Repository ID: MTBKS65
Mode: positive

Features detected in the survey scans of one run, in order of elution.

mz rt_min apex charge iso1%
555.175 53.31 1.6e4 1 59
1124.795 53.31 1.6e4 - -
562.846 53.31 9.0e3 - -
810.454 53.31 8.1e3 - -
493.117 53.33 3.8e4 - -
236.168 53.33 6.8e3 - -
382.029 53.36 3.0e4 - -
363.171 53.36 2.2e4 - -
1147.326 53.36 1.3e4 - -
1287.176 53.36 1.2e4 - -
610.305 53.36 1.0e4 - -
666.574 53.36 8.4e3 - -
381.027 53.36 6.7e3 - -
704.210 53.38 1.1e4 - -
1297.363 53.41 1.1e4 - -
796.594 53.44 1.4e4 - -
188.019 53.47 2.6e4 - -
363.174 53.47 1.9e4 - -
376.022 53.47 1.7e4 - -
378.019 53.47 1.6e4 - -
1061.685 53.47 1.1e4 - -
727.305 53.47 7.7e3 - -
1028.516 53.47 6.2e3 - -
309.997 53.49 2.9e4 - -
1219.779 53.49 1.8e4 - -
257.147 53.49 1.7e4 - -
223.569 53.49 1.4e4 - -
630.191 53.49 1.1e4 - -
1124.512 53.49 9.2e3 - -
1121.733 53.49 7.9e3 - -
726.343 53.52 3.9e4 1 63
561.819 53.52 2.7e4 - -
1372.380 53.52 1.5e4 - -
269.814 53.52 1.2e4 - -
1101.614 53.52 1.0e4 - -
309.004 53.52 7.2e3 - -
382.029 53.54 2.5e4 - -
1495.739 53.54 1.9e4 - -
539.624 53.54 1.5e4 - -
189.019 53.54 1.3e4 - -
266.232 53.54 1.3e4 - -
470.357 53.54 1.2e4 - -
608.268 53.54 1.2e4 - -
1140.742 53.54 9.1e3 - -
1081.612 53.54 7.2e3 - -
117.590 53.57 1.4e4 - -
430.371 53.59 3.3e4 - -
1124.539 53.59 2.5e4 - -
1121.641 53.59 1.9e4 - -
269.809 53.59 1.1e4 - -
494.120 53.59 1.1e4 - -
998.291 53.59 9.8e3 - -
726.288 53.59 6.7e3 - -
1101.765 53.59 6.4e3 - -
189.018 53.65 1.6e4 - -
1043.657 53.65 1.0e4 - -
309.997 53.67 2.9e4 - -
609.269 53.67 2.8e4 - -
1060.682 53.67 1.5e4 - -
188.021 53.67 1.4e4 - -
497.111 53.67 1.3e4 - -
1126.619 53.67 9.2e3 - -
796.595 53.67 6.0e3 - -
811.441 53.67 5.4e3 - -
188.020 53.70 2.8e4 - -
1297.370 53.70 1.1e4 - -
1101.634 53.70 9.5e3 - -
235.187 53.70 6.5e3 - -
1124.827 53.70 5.9e3 - -
1124.795 53.72 1.4e4 - -
1294.367 53.72 1.2e4 - -
1107.703 53.72 1.1e4 - -
812.422 53.72 1.1e4 - -
852.250 53.75 1.3e4 - -
561.803 53.75 7.6e3 - -
824.553 53.78 2.7e4 1 54
352.259 53.78 1.1e4 - -
363.188 53.78 7.1e3 - -
188.019 53.80 2.9e4 - -
1125.545 53.80 1.1e4 - -
495.100 53.80 8.8e3 - -
1101.612 53.80 8.7e3 - -
1105.579 53.80 7.8e3 - -
376.022 53.83 1.9e4 - -
378.018 53.83 1.8e4 - -
810.437 53.83 1.3e4 2 91
1385.400 53.83 1.0e4 - -
223.570 53.83 9.3e3 - -
562.820 53.83 7.3e3 - -
1118.654 53.85 1.2e4 - -
1133.741 53.85 1.2e4 - -
829.509 53.85 8.7e3 - -
727.348 53.88 2.0e4 - -
628.499 53.88 1.8e4 - -
610.306 53.88 1.1e4 - -
379.048 53.88 7.1e3 - -
539.629 53.90 1.4e4 - -
866.461 53.90 1.3e4 - -
359.749 53.90 1.2e4 - -
925.272 53.90 1.0e4 - -
